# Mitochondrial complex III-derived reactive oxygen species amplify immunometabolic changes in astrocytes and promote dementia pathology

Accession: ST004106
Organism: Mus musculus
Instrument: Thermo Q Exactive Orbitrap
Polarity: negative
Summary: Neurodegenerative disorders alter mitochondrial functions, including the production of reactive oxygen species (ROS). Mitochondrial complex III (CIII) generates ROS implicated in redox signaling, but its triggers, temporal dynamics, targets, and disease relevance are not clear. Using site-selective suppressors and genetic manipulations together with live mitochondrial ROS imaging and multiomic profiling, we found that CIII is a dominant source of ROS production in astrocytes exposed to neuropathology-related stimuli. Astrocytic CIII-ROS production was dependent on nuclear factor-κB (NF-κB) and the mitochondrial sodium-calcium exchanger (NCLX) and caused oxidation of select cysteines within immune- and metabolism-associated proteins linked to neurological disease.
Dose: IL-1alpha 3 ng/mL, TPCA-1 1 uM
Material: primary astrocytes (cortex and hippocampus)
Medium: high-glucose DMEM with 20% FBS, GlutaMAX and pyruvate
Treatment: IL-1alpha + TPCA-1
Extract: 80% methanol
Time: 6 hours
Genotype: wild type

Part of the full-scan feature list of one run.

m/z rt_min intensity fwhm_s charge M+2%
293.249 1.91 4.2e4 7 - -
319.241 1.91 3.8e4 18 - -
307.264 1.93 2.7e5 16 1 -
309.280 1.93 2.1e5 17 - -
354.247 1.93 1.5e5 17 1 -
339.209 1.93 8.9e4 11 - -
445.199 1.93 8.1e4 13 - -
221.154 1.93 4.9e4 22 - -
356.263 1.93 4.4e4 17 - -
388.252 1.93 4.3e4 16 - -
321.174 1.93 4.1e4 12 - -
724.522 1.93 3.7e4 13 - -
744.552 1.93 3.3e4 14 - -
75.810 1.93 2.9e4 7 - -
301.217 1.95 3.7e5 14 1 22
211.134 1.95 1.7e5 13 - -
788.545 1.95 1.4e5 20 1 -
255.222 1.95 1.2e5 17 - -
341.269 1.95 7.2e4 14 - -
411.238 1.95 6.0e4 17 - -
250.145 1.95 5.9e4 25 - -
295.093 1.95 5.7e4 8 - -
291.233 1.95 5.2e4 13 - -
317.225 1.95 4.3e4 13 - -
239.067 1.95 4.2e4 7 - -
163.051 1.95 3.2e4 7 - -
70.314 1.95 3.0e4 7 - -
259.111 1.97 2.6e5 14 2 -
761.581 1.97 2.6e5 23 1 -
295.264 1.97 1.3e5 16 - -
789.610 1.97 8.2e4 22 - -
447.134 1.97 8.1e4 14 - -
351.220 1.97 5.4e4 18 - -
240.059 1.97 4.4e4 14 - -
307.145 1.98 2.9e5 12 1 -
158.910 1.98 9.6e4 16 - -
319.228 1.98 9.6e4 16 - -
293.212 1.98 6.0e4 14 - -
337.236 1.98 4.5e4 19 - -
317.250 1.98 4.3e4 11 - -
447.215 1.98 4.2e4 16 - -
552.273 1.98 4.1e4 19 - -
379.251 1.98 4.1e4 12 - -
312.299 1.98 3.7e4 14 - -
170.020 1.98 2.8e4 10 - -
277.217 2.00 3.0e5 14 1 -
281.124 2.00 7.6e4 19 - -
294.065 2.00 5.6e4 11 - -
399.220 2.00 5.4e4 12 - -
295.155 2.00 4.6e4 20 - -
145.062 2.00 4.2e4 29 - -
251.201 2.02 3.0e5 14 1 -
249.186 2.02 2.5e5 14 1 -
195.139 2.02 1.3e5 12 - -
528.272 2.02 9.8e4 17 - -
279.160 2.02 9.3e4 18 - -
295.069 2.02 7.8e4 11 - -
272.231 2.02 5.1e4 23 - -
281.142 2.02 4.3e4 6 - -
267.062 2.02 3.3e4 13 - -
353.048 2.04 1.1e5 16 - -
484.364 2.04 4.2e4 17 - -
247.170 2.04 4.1e4 11 - -
325.166 2.04 2.8e4 12 - -
269.212 2.06 3.0e5 15 1 -
299.259 2.06 2.4e5 17 1 -
277.180 2.06 1.6e5 12 - -
277.144 2.06 1.4e5 13 - -
311.223 2.06 8.6e4 15 - -
630.377 2.06 4.4e4 21 - -
121.041 2.06 4.3e4 35 - -
451.273 2.06 3.0e4 6 - -
225.186 2.09 2.0e5 13 1 -
339.181 2.09 1.4e5 16 1 -
236.096 2.09 6.4e4 8 - -
229.054 2.09 4.1e4 6 - -
566.382 2.09 3.7e4 25 - -
130.014 2.09 3.6e4 156 - -
223.134 2.09 3.1e4 12 - -
213.186 2.11 3.0e5 13 1 -
215.038 2.11 8.5e4 8 - -
173.025 2.11 6.7e4 10 - -
628.362 2.11 5.0e4 20 - -
235.170 2.11 4.2e4 12 - -
283.080 2.11 2.8e4 8 - -
295.227 2.13 9.6e4 17 - -
375.158 2.13 7.0e4 12 - -
223.170 2.13 4.2e4 11 - -
225.062 2.13 3.4e4 20 - -
289.087 2.13 3.1e4 9 - -
776.557 2.13 3.0e4 7 - -
583.343 2.13 2.9e4 17 - -
172.061 2.13 2.7e4 7 - -
584.356 2.15 7.7e4 23 - -
329.152 2.15 7.3e4 11 - -
309.171 2.15 6.1e4 17 - -
283.191 2.15 5.7e4 14 - -
351.127 2.15 5.6e4 11 - -
558.333 2.15 5.0e4 25 - -
255.197 2.15 4.5e4 12 - -
299.201 2.15 3.9e4 12 - -
215.033 2.15 3.5e4 49 - -
564.366 2.15 3.3e4 15 - -
229.144 2.15 2.9e4 33 - -
166.066 2.15 2.6e4 191 - -
271.228 2.17 2.6e5 25 - -
270.207 2.17 8.8e4 12 - -
313.238 2.17 7.9e4 16 - -
492.345 2.17 7.3e4 25 - -
538.351 2.17 6.9e4 22 - -
269.139 2.17 6.8e4 17 - -
604.362 2.17 6.2e4 22 1 -
566.346 2.17 5.7e4 20 - -
365.138 2.17 4.9e4 15 - -
279.196 2.17 4.5e4 15 - -
458.349 2.17 4.4e4 17 - -
528.309 2.17 4.2e4 21 - -
145.014 2.17 3.2e4 35 - -
195.089 2.17 3.1e4 131 - -
243.160 2.17 3.0e4 9 - -
236.105 2.17 2.7e4 6 - -
602.346 2.19 2.0e5 22 1 -
241.181 2.19 1.1e5 12 - -
155.027 2.19 5.4e4 12 - -
241.108 2.19 4.5e4 9 - -
296.044 2.19 4.2e4 12 - -
239.165 2.19 3.5e4 14 - -
140.072 2.19 3.3e4 167 - -
413.200 2.19 2.6e4 11 - -
582.343 2.21 8.1e4 22 - -
578.346 2.21 8.1e4 21 1 -
197.154 2.21 6.8e4 11 - -
568.362 2.21 6.1e4 23 1 -
526.293 2.21 5.4e4 25 - -
185.154 2.23 2.4e5 12 1 -
341.160 2.23 3.8e4 6 - -
181.054 2.23 3.8e4 6 - -
179.046 2.23 3.0e4 48 - -
249.149 2.23 3.0e4 11 - -
556.324 2.25 1.5e5 24 - -
482.294 2.25 1.3e5 21 1 -
215.165 2.25 7.7e4 15 - -
244.137 2.25 6.1e4 10 - -
259.137 2.25 4.7e4 14 - -
265.181 2.25 2.7e4 6 - -
524.278 2.27 1.0e5 22 1 -
464.314 2.27 7.8e4 26 - -
401.087 2.27 6.7e4 12 - -
227.165 2.27 4.8e4 14 - -
367.064 2.29 2.9e5 11 1 -
530.301 2.29 9.0e4 22 1 31
315.254 2.29 8.1e4 20 - -
480.310 2.29 6.9e4 25 - -
552.330 2.31 1.8e5 24 1 -
557.326 2.31 4.8e4 24 - -
142.025 2.31 3.7e4 253 - -
183.139 2.31 3.0e4 13 - -
149.047 2.31 2.9e4 277 - -
478.293 2.33 1.1e5 25 1 -
462.299 2.33 7.3e4 24 - -
285.207 2.33 5.7e4 20 - -
127.999 2.33 2.6e4 352 - -
500.278 2.35 2.3e5 23 1 -
169.123 2.35 7.2e4 14 - -
540.330 2.35 6.7e4 25 - -
253.144 2.35 5.3e4 15 - -
179.071 2.35 2.9e4 18 - -
554.310 2.35 2.7e4 14 - -
213.149 2.37 1.7e5 16 1 -
436.283 2.37 1.0e5 26 1 -
243.196 2.37 5.2e4 16 - -
170.021 2.37 2.8e4 37 - -
99.028 2.37 2.7e4 151 - -
526.314 2.39 7.1e4 22 1 -
293.645 2.39 5.5e4 23 - -
452.278 2.41 5.9e4 24 - -
167.108 2.44 2.5e4 10 - -
249.032 2.46 5.9e4 9 - -
199.007 2.46 5.1e4 13 - -
501.216 2.46 2.6e4 14 - -
483.169 2.48 7.0e4 15 1 -
144.045 2.48 6.8e4 11 - -
187.134 2.48 5.5e4 17 - -
377.200 2.48 2.6e4 9 - -
254.030 2.50 7.1e4 10 - -
270.117 2.50 6.8e4 15 - -
182.009 2.50 2.7e4 15 - -
229.181 2.50 2.5e4 14 - -
270.025 2.52 9.8e4 12 - -
199.134 2.52 5.2e4 24 - -
192.029 2.54 7.1e4 17 - -
351.217 2.54 6.3e4 15 1 -
201.113 2.56 5.2e4 14 - -
248.080 2.56 4.4e4 23 - -
314.017 2.59 1.8e5 17 1 38
329.190 2.59 1.2e5 14 1 -
341.036 2.59 8.6e4 18 - -
201.047 2.61 5.7e4 15 - -
150.002 2.61 3.9e4 40 - -
279.629 2.61 2.8e4 17 - -
177.092 2.63 3.3e4 26 - -
280.622 2.63 2.9e4 19 - -
524.299 2.63 2.6e4 25 - -
287.223 2.63 2.6e4 23 - -
277.017 2.65 4.3e4 13 - -
183.004 2.65 3.2e4 14 - -
599.320 2.65 2.8e4 27 - -
202.091 2.67 2.7e4 10 - -
215.165 2.69 1.0e5 16 1 -
271.984 2.69 3.8e4 10 - -
522.283 2.69 3.7e4 26 - -
167.836 2.71 3.1e4 184 - -
227.129 2.71 2.7e4 30 - -
211.097 2.74 1.4e5 13 1 -
173.118 2.74 5.5e4 16 - -
239.032 2.74 3.4e4 8 - -
221.118 2.78 4.6e4 12 - -
619.288 2.80 2.9e4 25 - -
351.033 2.83 1.3e5 11 1 -
226.018 2.83 1.0e5 9 - -
281.561 2.83 3.4e4 12 - -
141.092 2.85 5.4e4 24 - -
242.013 2.85 3.2e4 12 - -
168.103 2.87 5.4e4 8 - -
281.059 2.89 1.3e5 13 - -
185.118 2.89 7.4e4 26 - -
201.149 2.91 7.9e4 7 - -
203.002 2.91 5.3e4 16 - -
301.157 2.91 5.0e4 11 - -
329.169 2.91 4.2e4 12 - -
255.630 2.91 3.0e4 7 - -
278.153 2.91 3.0e4 5 - -
241.073 2.91 2.7e4 15 - -
171.102 2.94 1.6e5 22 1 -
159.102 2.94 1.5e5 5 - -
175.097 2.94 1.4e5 5 - -
183.102 2.94 1.1e5 8 - -
188.039 2.94 1.1e5 4 - -
245.139 2.94 5.3e4 5 - -
347.243 2.94 3.6e4 7 - -
196.098 2.94 3.6e4 5 - -
213.113 2.94 3.3e4 9 - -
127.076 2.94 3.3e4 294 - -
333.207 2.94 2.8e4 9 - -
197.082 2.94 2.6e4 16 - -
335.223 2.94 2.6e4 9 - -
448.306 2.96 3.8e5 13 1 -
145.087 2.96 7.0e4 8 - -
272.124 2.96 3.7e4 13 - -
100.985 2.98 5.4e4 274 - -
228.160 2.98 4.0e4 8 - -
117.004 3.00 3.2e4 103 - -
159.015 3.02 7.8e4 181 - -
112.981 3.02 4.6e4 4 - -
211.010 3.09 6.0e4 15 - -
514.284 3.09 4.8e4 23 1 -
169.834 3.11 3.4e4 178 - -
183.049 3.11 3.2e4 22 - -
112.981 3.13 1.6e5 11 - -
239.997 3.13 5.0e4 17 - -
74.962 3.13 3.2e4 117 - -
172.991 3.15 3.5e5 15 1 33
180.030 3.15 2.9e4 177 - -
182.046 3.17 2.9e5 24 - -
197.963 3.17 1.9e5 17 - -
170.944 3.17 9.3e4 19 - -
226.978 3.20 1.6e5 14 - -
194.988 3.20 1.4e5 18 - -
248.960 3.20 5.7e4 14 - -
101.981 3.20 4.9e4 31 - -
152.978 3.20 4.7e4 14 - -
103.976 3.20 2.7e4 18 - -
112.990 3.22 1.9e5 18 - -
112.981 3.22 1.7e5 15 - -
112.991 3.22 1.0e5 15 - -
112.993 3.22 5.3e4 5 - -
112.992 3.22 4.5e4 15 - -
165.979 3.26 6.4e4 17 - -
112.954 3.26 3.9e4 19 - -
163.040 3.28 2.2e5 32 - -
121.944 3.32 9.7e4 106 - -
183.102 3.34 1.0e5 40 - -
160.897 3.37 3.9e4 18 - -
118.904 3.39 8.9e4 18 - -
162.894 3.39 3.7e4 18 - -
121.041 3.41 8.4e4 23 - -
116.907 3.41 8.3e4 19 - -
94.925 3.43 6.2e4 98 - -
120.901 3.43 2.8e4 21 - -
115.076 3.50 2.8e5 59 - -
92.928 3.52 8.4e4 102 - -
277.059 3.54 1.7e5 24 1 34
241.083 3.56 1.5e5 25 1 -
301.104 3.56 8.4e4 24 - -
119.947 3.60 2.9e5 116 - -
304.078 3.63 5.9e4 25 - -
121.041 3.65 4.7e4 16 - -
222.937 3.69 4.5e4 105 - -
100.946 3.74 3.5e5 15 - -
149.061 3.74 9.1e4 33 - -
209.949 3.76 2.6e5 9 - -
105.019 3.76 7.3e4 18 - -
183.926 3.76 4.6e4 8 - -
165.078 3.76 3.5e4 25 - -
188.986 3.80 1.8e5 16 1 -
156.965 3.80 3.8e4 101 - -
204.970 3.89 6.5e4 190 - -
182.988 3.96 4.7e4 172 - -
159.066 4.02 1.0e5 26 - -
281.124 4.05 4.1e4 40 - -
202.108 4.07 9.7e4 32 - -
158.910 4.07 8.4e4 16 - -
236.093 4.07 4.9e4 30 - -
206.082 4.14 1.6e5 28 1 -
105.019 4.14 6.7e4 20 - -
114.936 4.14 4.2e4 212 - -
281.059 4.16 2.5e4 31 - -
150.056 4.18 1.9e5 20 1 -
166.051 4.18 7.6e4 34 - -
204.043 4.20 1.7e5 18 1 35
131.071 4.20 1.2e5 29 - -
147.012 4.20 8.3e4 21 - -
138.056 4.20 4.6e4 33 - -
250.069 4.20 3.1e4 17 - -
165.055 4.29 1.0e5 29 - -
105.019 4.37 6.9e4 8 - -
411.007 4.40 2.3e5 22 1 38
169.087 4.40 8.0e4 27 - -
217.108 4.42 7.9e4 25 - -
173.118 4.42 4.5e4 38 - -
371.059 4.44 3.4e5 23 1 -
435.052 4.44 1.8e5 21 1 -
457.034 4.44 1.5e5 21 1 -
438.026 4.44 1.2e5 16 1 -
391.005 4.44 5.6e4 19 - -
88.264 4.44 4.8e4 18 - -
474.097 4.44 3.4e4 16 - -
496.063 4.44 2.6e4 17 - -
729.087 4.46 1.3e5 14 1 15
447.078 4.46 1.1e5 16 1 34
517.042 4.46 6.9e4 19 - -
432.989 4.46 6.3e4 22 - -
765.158 4.46 5.5e4 13 1 -
116.043 4.46 4.0e4 27 - -
352.041 4.48 3.2e4 16 - -
495.060 4.50 6.2e4 22 - -
172.098 4.52 3.4e5 22 1 -
375.030 4.52 2.8e5 23 1 -
170.833 4.52 5.2e4 113 - -
473.007 4.52 4.7e4 22 1 -
539.037 4.52 2.5e4 18 - -
372.156 4.55 7.5e4 75 1 -
353.067 4.55 5.7e4 22 - -
168.999 4.55 2.9e4 42 - -
227.067 4.59 2.0e5 18 1 -
290.063 4.59 8.8e4 18 - -
263.044 4.61 3.0e5 16 1 32
183.066 4.61 2.9e4 21 - -
287.088 4.63 8.7e4 18 - -
105.019 4.66 6.9e4 19 - -
255.992 4.72 3.0e4 15 - -
158.082 4.81 2.6e5 21 1 -
464.301 4.83 4.1e4 28 1 -
241.018 4.86 4.5e4 69 - -
323.021 4.92 3.7e4 72 - -
220.065 4.95 3.3e4 20 - -
128.018 4.97 4.4e4 17 - -
116.972 4.99 2.5e5 227 - -
169.992 5.06 2.9e4 16 - -
141.011 5.06 2.5e4 175 - -
242.013 5.08 2.9e4 17 - -
168.836 5.10 3.4e4 109 - -
188.093 5.12 5.9e4 17 - -
149.028 5.15 3.7e4 15 - -
122.033 5.17 4.2e4 51 - -
190.054 5.21 3.5e5 16 - -
249.063 5.23 1.5e5 19 1 -
260.054 5.28 8.9e4 13 - -
236.009 5.28 7.3e4 13 - -
263.028 5.28 6.6e4 15 - -
134.061 5.28 6.3e4 15 - -
200.033 5.28 4.7e4 13 - -
320.062 5.28 2.8e4 13 - -
141.011 5.35 2.7e4 35 - -
138.031 5.37 3.7e4 5 - -
232.975 5.37 3.6e4 54 - -
141.023 5.39 3.1e4 101 - -
201.035 5.39 3.0e4 31 - -
130.033 5.41 2.6e4 19 - -
188.035 5.46 8.7e4 15 - -
174.023 5.46 7.9e4 17 - -
118.969 5.48 9.0e4 123 - -
246.981 5.48 7.7e4 136 - -
143.991 5.50 1.1e5 120 - -
405.024 5.50 2.8e4 80 - -
181.009 5.52 1.9e5 232 - -
122.025 5.55 3.0e5 12 - -
234.080 5.57 1.8e5 15 1 -
153.981 5.57 1.3e5 30 - -
258.984 5.57 7.7e4 121 - -
